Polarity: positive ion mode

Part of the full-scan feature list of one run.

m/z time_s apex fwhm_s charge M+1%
470.480 915 3.6e1 6 - -
547.511 915 3.5e1 2 - -
554.567 915 8.2e1 5 - -
138.981 915 4.9e1 18 - -
570.571 915 4.8e1 4 - -
492.457 915 4.5e1 4 - -
511.511 915 4.2e1 5 - -
146.982 916 3.4e1 5 - -
158.964 916 1.9e1 6 - -
505.246 916 1.3e1 4 - -
594.594 916 8.6e1 11 - -
243.891 916 6.3e1 19 - -
468.458 916 4.1e1 9 - -
483.470 916 2.4e1 8 - -
560.520 917 9.3e1 6 - -
345.241 917 7.7e1 5 - -
147.939 917 2.0e1 3 - -
510.506 917 1.1e2 14 - -
602.566 917 7.9e1 3 - -
146.987 917 4.8e1 5 - -
454.438 917 2.2e1 8 - -
689.652 917 2.1e1 7 - -
528.550 918 3.6e1 7 - -
562.534 918 1.1e2 8 - -
145.962 918 5.9e1 5 - -
611.624 918 4.3e1 6 - -
575.525 918 4.2e1 2 - -
666.680 918 3.9e1 3 - -
373.107 919 5.9e1 4 - -
553.562 919 5.0e1 6 - -
621.609 919 4.5e1 5 - -
110.016 919 3.3e1 3 - -
601.563 919 3.0e1 4 - -
144.986 919 7.5e1 17 - -
565.551 919 6.1e1 7 - -
101.011 919 3.9e1 12 - -
698.688 919 2.4e1 4 - -
634.632 920 8.4e1 7 - -
577.565 920 5.5e1 4 - -
663.661 920 4.4e1 3 - -
645.618 920 3.4e1 3 - -
728.684 920 1.6e1 4 - -
140.997 920 1.1e2 13 - -
596.609 920 7.0e1 5 - -
512.512 920 6.5e1 4 - -
688.675 920 4.6e1 3 - -
704.702 920 3.4e1 7 - -
547.512 920 3.3e1 4 - -
601.549 920 3.0e1 6 - -
100.961 920 2.5e1 4 - -
616.583 921 7.8e1 11 - -
642.584 921 3.9e1 4 - -
603.566 921 5.6e1 6 - -
670.638 921 3.7e1 6 - -
495.476 921 3.3e1 4 - -
183.973 921 2.4e1 6 - -
427.312 922 6.7e1 5 - -
498.496 922 5.6e1 5 - -
692.702 922 4.5e1 6 - -
631.599 922 3.7e1 9 - -
500.503 922 2.8e1 4 - -
639.653 922 2.5e1 3 - -
494.484 922 7.0e1 9 - -
644.624 922 5.0e1 7 - -
694.728 922 2.5e1 5 - -
533.476 922 2.1e1 6 - -
480.453 923 5.0e1 17 - -
338.328 923 1.2e1 4 - -
614.561 923 6.1e1 4 - -
621.617 923 5.4e1 7 - -
678.691 923 5.0e1 6 - -
110.021 923 4.0e1 16 - -
633.630 923 3.9e1 6 - -
730.721 923 1.7e1 4 - -
534.505 924 1.2e2 23 - -
506.476 924 7.4e1 6 - -
551.538 924 5.8e1 6 - -
526.531 924 1.0e2 13 - -
548.514 924 1.0e2 2 - -
636.643 924 8.0e1 17 - -
577.565 924 6.1e1 4 - -
672.641 924 4.5e1 5 - -
334.320 925 1.2e2 3 - -
638.648 925 8.4e1 10 - -
610.638 925 7.9e1 4 - -
646.627 925 7.8e1 18 - -
125.975 925 1.4e1 5 - -
588.547 925 1.0e2 3 - -
532.489 925 6.3e1 3 - -
117.963 925 2.9e1 7 - -
590.567 926 1.2e2 5 - -
512.529 926 8.6e1 5 - -
514.526 926 4.3e1 9 - -
146.989 926 4.0e1 5 - -
101.510 926 3.9e1 5 - -
673.637 926 3.1e1 4 - -
586.544 926 7.3e1 7 - -
583.591 926 3.8e1 4 - -
101.009 926 3.2e1 6 - -
114.019 926 2.8e1 6 - -
103.955 926 2.2e1 8 - -
686.648 927 4.2e1 4 - -
546.511 927 8.5e1 8 - -
383.279 927 5.3e1 7 - -
555.554 927 4.8e1 4 - -
698.692 927 2.9e1 4 - -
501.517 927 1.5e1 3 - -
742.686 927 1.4e1 3 - -
600.561 928 7.4e1 7 - -
482.468 928 6.8e1 3 - -
140.999 928 1.1e2 8 - -
606.604 928 1.1e2 6 - -
520.489 928 7.8e1 7 - -
537.533 928 5.8e1 4 - -
497.493 928 4.0e1 7 - -
602.563 929 9.1e1 7 - -
577.555 930 7.0e1 4 - -
537.522 930 6.3e1 8 - -
642.610 930 5.1e1 8 - -
690.708 930 4.6e1 5 - -
556.470 930 2.2e1 4 - -
101.074 930 6.8e1 5 - -
555.573 930 5.5e1 5 - -
156.998 930 1.6e1 4 - -
522.504 931 1.1e2 5 - -
588.549 931 9.6e1 3 - -
632.630 931 9.2e1 6 - -
596.621 931 8.7e1 6 - -
652.676 931 6.7e1 11 - -
607.604 931 6.5e1 6 - -
563.527 931 6.2e1 11 - -
667.708 931 2.9e1 7 - -
186.985 931 7.1e1 4 - -
569.588 931 5.0e1 9 - -
663.679 931 3.9e1 3 - -
560.523 932 1.0e2 15 - -
512.524 932 7.7e1 2 - -
619.594 932 6.7e1 6 - -
101.510 932 3.2e1 3 - -
559.490 932 2.7e1 3 - -
137.970 932 1.9e1 6 - -
606.595 932 1.1e2 3 - -
582.595 932 9.7e1 9 - -
664.683 932 7.4e1 5 - -
628.593 932 6.3e1 6 - -
518.480 932 4.1e1 5 - -
700.656 932 3.4e1 3 - -
730.688 932 3.0e1 4 - -
539.544 933 7.8e1 6 - -
142.997 933 4.6e1 5 - -
704.699 933 3.9e1 4 - -
585.610 933 2.7e1 3 - -
103.960 933 1.8e1 7 - -
646.633 933 9.8e1 8 - -
616.580 933 8.5e1 5 - -
648.639 934 7.8e1 6 - -
506.476 934 5.3e1 3 - -
561.530 934 4.7e1 6 - -
706.724 934 4.0e1 4 - -
601.531 934 3.7e1 5 - -
101.012 934 3.0e1 9 - -
440.423 934 2.2e1 6 - -
734.738 934 2.2e1 6 - -
608.610 935 1.2e2 3 - -
670.638 935 4.4e1 3 - -
470.468 935 4.0e1 10 - -
650.650 935 9.6e1 4 - -
583.599 935 4.1e1 5 - -
546.495 936 6.4e1 6 - -
603.561 936 5.7e1 11 - -
707.714 936 2.5e1 5 - -
486.502 936 2.2e1 4 - -
589.555 936 6.3e1 9 - -
450.388 936 1.7e1 3 - -
531.459 936 1.7e1 4 - -
608.622 937 1.2e2 5 - -
624.654 937 9.7e1 6 - -
662.655 937 8.9e1 6 - -
565.557 937 7.5e1 2 - -
642.594 937 6.5e1 6 - -
700.678 937 4.4e1 4 - -
243.894 937 4.1e1 6 - -
526.533 937 1.0e2 7 - -
607.595 937 7.7e1 3 - -
144.987 937 7.4e1 16 - -
113.017 937 7.1e1 15 - -
511.514 937 4.7e1 4 - -
760.749 937 2.2e1 7 - -
158.963 937 1.7e1 4 - -
622.626 938 1.0e2 4 - -
691.668 938 3.6e1 8 - -
583.629 938 3.2e1 8 - -
509.472 938 3.0e1 3 - -
681.707 938 3.0e1 6 - -
477.405 938 1.2e1 5 - -
632.620 938 1.2e2 8 - -
602.562 938 1.0e2 7 - -
660.651 938 8.2e1 4 - -
223.991 938 6.3e1 7 - -
692.687 938 5.7e1 4 - -
651.665 938 4.6e1 3 - -
528.543 938 4.2e1 6 - -
141.957 938 3.6e1 4 - -
226.959 938 3.0e1 13 - -
146.978 938 2.9e1 5 - -
355.284 938 2.2e1 4 - -
725.707 938 1.5e1 4 - -
102.094 938 1.5e1 9 - -
616.590 939 1.0e2 8 - -
621.621 939 7.8e1 6 - -
575.529 939 6.0e1 6 - -
675.635 939 4.6e1 3 - -
567.575 939 9.4e1 5 - -
649.654 939 6.5e1 6 - -
623.639 939 6.2e1 5 - -
115.965 939 3.1e1 11 - -
620.608 940 1.1e2 9 - -
140.998 940 8.7e1 16 - -
512.514 940 8.4e1 7 - -
605.591 940 7.6e1 7 - -
533.482 940 3.1e1 5 - -
517.459 940 1.6e1 5 - -
591.575 941 8.4e1 19 - -
186.991 941 6.7e1 4 - -
537.525 941 6.1e1 7 - -
509.493 941 4.4e1 5 - -
243.884 941 3.6e1 8 - -
516.449 941 3.3e1 6 - -
680.684 942 6.6e1 4 - -
595.590 942 6.5e1 4 - -
100.013 942 3.7e1 12 - -
602.572 942 1.0e2 8 - -
638.658 942 8.5e1 5 - -
512.519 942 8.4e1 4 - -
658.637 942 8.3e1 3 - -
223.997 942 5.7e1 5 - -
146.984 942 3.7e1 5 - -
142.992 942 3.6e1 6 - -
519.472 942 2.6e1 4 - -
136.023 942 2.5e1 5 - -
543.540 942 2.3e1 3 - -
522.507 943 1.1e2 12 - -
510.504 943 1.1e2 17 - -
496.492 943 7.4e1 14 - -
683.592 943 2.1e1 5 - -
443.331 943 2.0e1 5 - -
788.725 943 1.4e1 5 - -
648.646 943 1.2e2 8 - -
624.644 943 9.8e1 6 - -
630.609 943 9.4e1 5 - -
574.549 943 9.0e1 5 - -
676.687 943 8.0e1 8 - -
532.491 943 6.3e1 6 - -
555.572 943 5.6e1 6 - -
714.707 943 4.9e1 5 - -
466.434 943 3.4e1 6 - -
778.729 943 1.9e1 6 - -
644.608 944 8.3e1 3 - -
563.543 944 8.0e1 15 - -
600.533 944 6.9e1 5 - -
498.507 944 6.5e1 7 - -
678.672 944 6.5e1 7 - -
732.735 944 4.4e1 8 - -
101.510 944 2.3e1 5 - -
548.516 944 1.1e2 3 - -
143.965 944 1.0e2 6 - -
520.491 944 8.1e1 19 - -
619.610 944 5.9e1 4 - -
621.612 944 5.9e1 5 - -
223.994 944 5.6e1 4 - -
684.635 944 3.5e1 3 - -
454.444 944 1.9e1 3 - -
586.545 945 7.0e1 7 - -
541.543 945 5.4e1 5 - -
484.494 945 5.4e1 4 - -
657.611 945 3.4e1 6 - -
695.704 945 3.4e1 5 - -
701.690 945 3.2e1 3 - -
103.957 945 1.9e1 3 - -
574.539 945 1.0e2 11 - -
537.518 945 7.4e1 4 - -
649.654 945 6.0e1 3 - -
597.621 945 5.1e1 5 - -
427.329 945 4.7e1 4 - -
558.494 946 4.8e1 4 - -
527.544 946 3.9e1 7 - -
513.534 946 2.4e1 4 - -
588.549 946 1.0e2 2 - -
593.586 946 9.0e1 10 - -
572.522 946 6.7e1 5 - -
611.630 946 4.8e1 5 - -
714.686 946 4.4e1 4 - -
645.597 946 4.3e1 4 - -
142.998 946 3.9e1 6 - -
770.726 946 1.6e1 4 - -
638.646 947 9.8e1 4 - -
579.569 947 9.0e1 8 - -
518.476 947 5.4e1 4 - -
702.673 947 4.9e1 5 - -
186.987 947 4.8e1 5 - -
384.350 947 3.5e1 6 - -
110.019 947 2.0e1 5 - -
397.216 947 1.0e2 4 - -
595.592 947 8.2e1 4 - -
631.594 947 6.5e1 7 - -
354.203 947 6.5e1 4 - -
651.658 947 6.4e1 11 - -
480.455 947 5.1e1 5 - -
653.677 947 4.3e1 9 - -
676.674 948 7.7e1 5 - -
498.503 948 6.6e1 4 - -
706.720 948 4.5e1 6 - -
673.638 948 4.1e1 4 - -
243.889 948 3.7e1 8 - -
553.559 948 7.7e1 9 - -
569.590 948 6.6e1 5 - -
625.647 948 4.0e1 6 - -
508.485 949 8.0e1 5 - -
551.537 949 7.5e1 4 - -
639.660 949 4.6e1 5 - -
507.484 949 3.3e1 6 - -
495.463 949 2.9e1 7 - -
101.506 949 1.8e1 4 - -
440.423 949 1.6e1 4 - -
567.578 949 9.6e1 2 - -
661.642 949 6.5e1 3 - -
537.524 949 5.7e1 6 - -
687.638 949 4.3e1 4 - -
742.721 949 3.2e1 7 - -
630.605 950 1.0e2 7 - -
565.547 950 9.2e1 11 - -
482.467 950 5.9e1 4 - -
632.623 950 1.1e2 5 - -
650.655 950 1.1e2 12 - -
638.661 950 1.1e2 5 - -
494.470 950 6.1e1 13 - -
186.989 950 5.3e1 4 - -
643.608 950 5.2e1 8 - -
112.518 950 5.0e1 7 - -
469.455 950 1.7e1 3 - -
593.581 951 9.9e1 8 - -
555.567 951 7.1e1 4 - -
182.967 951 6.3e1 9 - -
549.528 951 6.1e1 5 - -
659.635 951 4.6e1 2 - -
145.962 951 3.9e1 8 - -
509.482 951 3.8e1 7 - -
694.694 951 5.6e1 9 - -
651.670 951 5.5e1 6 - -
645.611 951 4.6e1 4 - -
682.626 951 3.9e1 9 - -
507.475 951 2.9e1 5 - -
648.649 952 1.1e2 4 - -
526.533 952 1.1e2 3 - -
574.530 952 9.8e1 7 - -
702.701 952 6.4e1 5 - -
644.599 952 6.2e1 4 - -
470.474 952 3.6e1 3 - -
111.522 952 6.8e1 13 - -
589.546 952 5.8e1 5 - -
472.489 952 2.3e1 8 - -
697.697 952 2.0e1 5 - -
637.635 953 6.6e1 11 - -
635.640 953 6.0e1 3 - -
494.479 953 6.0e1 6 - -
560.528 953 9.1e1 5 - -
676.672 953 8.6e1 7 - -
609.606 953 7.8e1 5 - -
141.987 953 6.0e1 6 - -
748.729 953 2.4e1 4 - -
139.992 954 1.1e2 17 - -
610.620 954 1.1e2 13 - -
560.519 954 1.1e2 6 - -
628.588 954 8.0e1 7 - -
493.452 954 2.8e1 6 - -
512.520 954 8.8e1 9 - -
591.583 954 7.9e1 4 - -
546.505 954 7.3e1 6 - -
569.585 954 5.6e1 3 - -
103.958 954 2.6e1 6 - -
101.070 955 1.1e2 5 - -
555.574 955 7.3e1 6 - -
581.563 955 7.0e1 4 - -
647.635 955 6.4e1 5 - -
484.491 955 5.4e1 16 - -
513.514 955 3.3e1 5 - -
726.677 955 3.2e1 7 - -
406.331 955 1.1e2 7 - -
700.679 955 5.1e1 4 - -
624.638 956 1.1e2 13 - -
635.629 956 8.3e1 9 - -
508.493 956 7.1e1 4 - -
523.504 956 5.5e1 6 - -
575.525 956 5.2e1 5 - -
186.987 956 4.3e1 6 - -
616.591 956 1.2e2 12 - -
676.683 956 9.8e1 7 - -
443.355 956 2.6e1 5 - -
697.616 956 2.1e1 5 - -
692.708 957 7.7e1 5 - -
